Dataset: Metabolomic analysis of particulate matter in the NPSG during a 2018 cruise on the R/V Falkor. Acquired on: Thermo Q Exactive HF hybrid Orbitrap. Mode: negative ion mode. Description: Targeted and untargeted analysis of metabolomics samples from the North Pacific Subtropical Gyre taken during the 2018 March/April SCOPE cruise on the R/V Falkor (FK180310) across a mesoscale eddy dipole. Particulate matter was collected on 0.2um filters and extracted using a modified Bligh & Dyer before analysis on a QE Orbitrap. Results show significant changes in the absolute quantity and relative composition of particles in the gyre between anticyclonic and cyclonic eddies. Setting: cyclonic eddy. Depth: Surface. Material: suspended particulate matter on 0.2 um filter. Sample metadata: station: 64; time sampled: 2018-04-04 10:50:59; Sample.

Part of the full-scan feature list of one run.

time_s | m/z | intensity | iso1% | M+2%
1048 | 60.869 | 6.3e5 | - | -
1050 | 97.065 | 1.0e5 | - | -
1050 | 155.071 | 7.9e4 | - | -
1052 | 61.009 | 1.6e5 | - | -
1053 | 61.017 | 5.9e5 | - | -
1053 | 110.035 | 3.5e5 | - | -
1053 | 116.024 | 1.9e5 | - | -
1053 | 150.030 | 1.7e5 | - | -
1053 | 134.071 | 1.5e5 | - | -
1053 | 110.043 | 1.5e5 | - | -
1054 | 129.018 | 1.7e5 | - | -
1054 | 64.000 | 1.2e5 | - | -
1054 | 89.013 | 8.8e4 | - | -
1055 | 61.027 | 1.7e5 | - | -
1055 | 108.039 | 8.8e4 | - | -
1056 | 149.962 | 1.1e5 | - | -
1056 | 193.073 | 7.8e4 | - | -
1057 | 98.955 | 9.4e4 | - | -
1058 | 100.039 | 1.3e5 | - | -
1059 | 348.870 | 1.5e5 | - | -
1059 | 96.911 | 1.3e5 | - | -
1059 | 166.054 | 1.0e5 | - | -
1059 | 137.940 | 9.5e4 | - | -
1060 | 65.997 | 5.4e5 | - | -
1060 | 149.046 | 3.4e5 | - | -
1060 | 93.008 | 3.1e5 | - | -
1060 | 69.008 | 3.1e5 | - | -
1060 | 113.034 | 2.1e5 | - | -
1060 | 138.030 | 1.9e5 | - | -
1060 | 184.062 | 1.8e5 | - | -
1060 | 94.029 | 1.7e5 | - | -
1060 | 67.029 | 1.7e5 | - | -
1060 | 219.087 | 1.1e5 | - | -
1060 | 146.054 | 1.0e5 | - | -
1060 | 107.037 | 9.8e4 | - | -
1060 | 147.029 | 1.1e5 | - | -
1061 | 60.869 | 5.1e5 | - | -
1062 | 60.974 | 1.6e5 | - | -
1062 | 117.003 | 8.7e4 | - | -
1063 | 190.974 | 3.6e5 | - | -
1063 | 157.086 | 1.4e5 | - | -
1063 | 89.013 | 1.4e5 | - | -
1063 | 128.034 | 1.2e5 | - | -
1063 | 180.957 | 8.9e4 | - | -
1064 | 163.062 | 6.2e5 | - | -
1064 | 131.035 | 5.5e5 | - | -
1064 | 120.056 | 5.2e5 | - | -
1064 | 110.035 | 5.1e5 | - | -
1064 | 157.051 | 5.0e5 | - | -
1064 | 107.024 | 5.0e5 | - | -
1064 | 95.024 | 4.7e5 | - | -
1064 | 108.019 | 4.7e5 | - | -
1064 | 133.051 | 4.6e5 | - | -
1064 | 98.024 | 4.6e5 | - | -
1064 | 123.055 | 4.1e5 | - | -
1064 | 124.051 | 4.0e5 | - | -
1064 | 111.019 | 4.0e5 | - | -
1064 | 175.062 | 4.0e5 | - | -
1064 | 159.067 | 3.8e5 | - | -
1064 | 189.078 | 3.4e5 | - | -
1064 | 152.046 | 2.5e5 | - | -
1064 | 140.046 | 2.5e5 | - | -
1064 | 119.024 | 2.3e5 | - | -
1064 | 114.019 | 2.3e5 | - | -
1064 | 161.046 | 2.2e5 | - | -
1064 | 113.035 | 2.2e5 | - | -
1064 | 94.913 | 2.2e5 | - | -
1064 | 166.061 | 2.2e5 | - | -
1064 | 187.062 | 2.1e5 | - | -
1064 | 164.046 | 2.0e5 | - | -
1064 | 139.050 | 2.0e5 | - | -
1064 | 84.008 | 2.0e5 | - | -
1064 | 172.062 | 1.7e5 | - | -
1064 | 120.019 | 1.4e5 | - | -
1064 | 190.073 | 1.3e5 | - | -
1064 | 112.039 | 1.2e5 | - | -
1065 | 178.062 | 1.2e5 | - | -
1066 | 61.002 | 3.0e5 | - | -
1066 | 227.353 | 1.8e5 | - | -
1066 | 259.119 | 1.3e5 | - | -
1068 | 213.149 | 1.2e5 | - | -
1068 | 116.933 | 1.2e5 | - | -
1069 | 61.017 | 5.3e5 | - | -
1069 | 85.028 | 1.7e5 | - | -
1069 | 72.008 | 1.1e5 | - | -
1069 | 284.268 | 9.7e4 | - | -
1071 | 206.952 | 2.7e5 | - | -
1071 | 61.010 | 1.5e5 | - | -
1071 | 289.130 | 1.1e5 | - | -
1071 | 94.963 | 1.1e5 | - | -
1071 | 112.984 | 1.1e5 | - | -
1072 | 94.956 | 7.5e4 | - | -
1073 | 60.974 | 1.1e5 | - | -
1074 | 133.984 | 3.6e5 | - | -
1074 | 61.006 | 1.9e5 | - | -
1074 | 64.000 | 1.3e5 | - | -
1074 | 61.005 | 1.2e5 | - | -
1074 | 128.034 | 8.2e4 | - | -
1075 | 61.027 | 2.6e5 | - | -
1075 | 227.349 | 1.6e5 | - | -
1075 | 166.054 | 1.2e5 | - | -
1075 | 243.124 | 1.0e5 | - | -
1076 | 61.002 | 4.9e5 | - | -
1077 | 149.962 | 1.3e5 | - | -
1077 | 171.102 | 9.5e4 | - | -
1078 | 84.019 | 1.2e5 | - | -
1078 | 187.097 | 9.0e4 | - | -
1079 | 158.007 | 1.2e5 | - | -
1079 | 87.019 | 1.0e5 | - | -
1080 | 119.024 | 1.3e5 | - | -
1080 | 100.003 | 9.2e4 | - | -
1081 | 138.066 | 3.1e5 | - | -
1081 | 139.050 | 1.7e5 | - | -
1081 | 174.067 | 1.2e5 | - | -
1081 | 138.030 | 1.2e5 | - | -
1081 | 210.078 | 1.2e5 | - | -
1081 | 110.024 | 1.1e5 | - | -
1081 | 178.061 | 1.1e5 | - | -
1082 | 60.869 | 5.7e5 | - | -
1082 | 134.981 | 3.9e5 | - | -
1082 | 96.056 | 1.3e5 | - | -
1082 | 155.071 | 9.1e4 | - | -
1083 | 94.004 | 1.8e5 | - | -
1083 | 203.093 | 1.6e5 | - | -
1083 | 140.046 | 1.6e5 | - | -
1083 | 184.062 | 1.5e5 | - | -
1083 | 61.009 | 1.5e5 | - | -
1083 | 89.013 | 1.3e5 | - | -
1083 | 180.958 | 1.0e5 | - | -
1084 | 160.979 | 1.2e5 | - | -
1084 | 213.149 | 1.0e5 | - | -
1085 | 135.055 | 1.5e5 | - | -
1085 | 191.975 | 1.4e5 | - | -
1086 | 256.947 | 1.2e5 | - | -
1087 | 108.038 | 1.5e5 | - | -
1087 | 188.057 | 9.7e4 | - | -
1087 | 96.976 | 8.8e4 | - | -
1087 | 136.076 | 8.0e4 | - | -
1088 | 121.051 | 6.7e5 | - | -
1088 | 98.955 | 8.9e4 | - | -
1088 | 108.056 | 8.1e4 | - | -
1088 | 92.049 | 7.6e4 | - | -
1089 | 118.040 | 4.9e5 | - | -
1090 | 188.954 | 1.5e5 | - | -
1090 | 113.034 | 1.3e5 | - | -
1090 | 178.062 | 9.9e4 | - | -
1090 | 179.057 | 8.9e4 | - | -
1090 | 243.124 | 8.2e4 | - | -
1091 | 60.967 | 5.3e5 | - | -
1091 | 96.911 | 1.2e5 | - | -
1093 | 60.978 | 1.1e5 | - | -
1093 | 183.067 | 1.1e5 | - | -
1093 | 157.086 | 1.0e5 | - | -
1094 | 346.872 | 1.7e5 | - | -
1094 | 171.102 | 1.5e5 | - | -
1094 | 150.959 | 1.5e5 | - | -
1096 | 227.348 | 1.7e5 | - | -
1097 | 97.065 | 8.0e4 | - | -
1098 | 95.979 | 1.0e5 | - | -
1099 | 61.010 | 1.6e5 | - | -
1099 | 289.130 | 1.1e5 | - | -
1100 | 60.870 | 6.2e5 | - | -
1100 | 116.933 | 1.2e5 | - | -
1101 | 243.124 | 8.3e4 | - | -
1102 | 140.965 | 4.2e5 | - | -
1102 | 60.975 | 1.5e5 | - | -
1102 | 284.268 | 1.2e5 | - | -
1103 | 90.009 | 4.8e5 | - | -
1103 | 93.008 | 4.6e5 | - | -
1103 | 60.982 | 3.9e5 | - | -
1103 | 160.051 | 2.7e5 | - | -
1103 | 202.073 | 2.1e5 | - | -
1103 | 123.019 | 1.7e5 | - | -
1103 | 135.055 | 1.6e5 | - | -
1103 | 113.034 | 1.4e5 | - | -
1103 | 119.060 | 1.3e5 | - | -
1103 | 158.046 | 1.2e5 | - | -
1104 | 60.978 | 1.3e5 | - | -
1104 | 151.062 | 1.1e5 | - | -
1104 | 121.028 | 1.9e5 | - | -
1104 | 85.028 | 1.8e5 | - | -
1104 | 132.019 | 8.1e4 | - | -
1105 | 118.040 | 5.5e5 | - | -
1105 | 72.008 | 1.7e5 | - | -
1105 | 150.030 | 1.1e5 | - | -
1105 | 188.057 | 8.0e4 | - | -
1106 | 61.017 | 5.7e5 | - | -
1106 | 60.869 | 5.4e5 | - | -
1106 | 157.051 | 4.4e5 | - | -
1106 | 107.043 | 3.9e5 | - | -
1106 | 98.024 | 3.7e5 | - | -
1106 | 147.067 | 3.4e5 | - | -
1106 | 187.062 | 2.4e5 | - | -
1106 | 172.062 | 2.2e5 | - | -
1106 | 164.046 | 2.2e5 | - | -
1106 | 227.352 | 2.0e5 | - | -
1106 | 133.059 | 1.8e5 | - | -
1106 | 67.029 | 1.7e5 | - | -
1106 | 94.029 | 1.7e5 | - | -
1106 | 94.913 | 1.6e5 | - | -
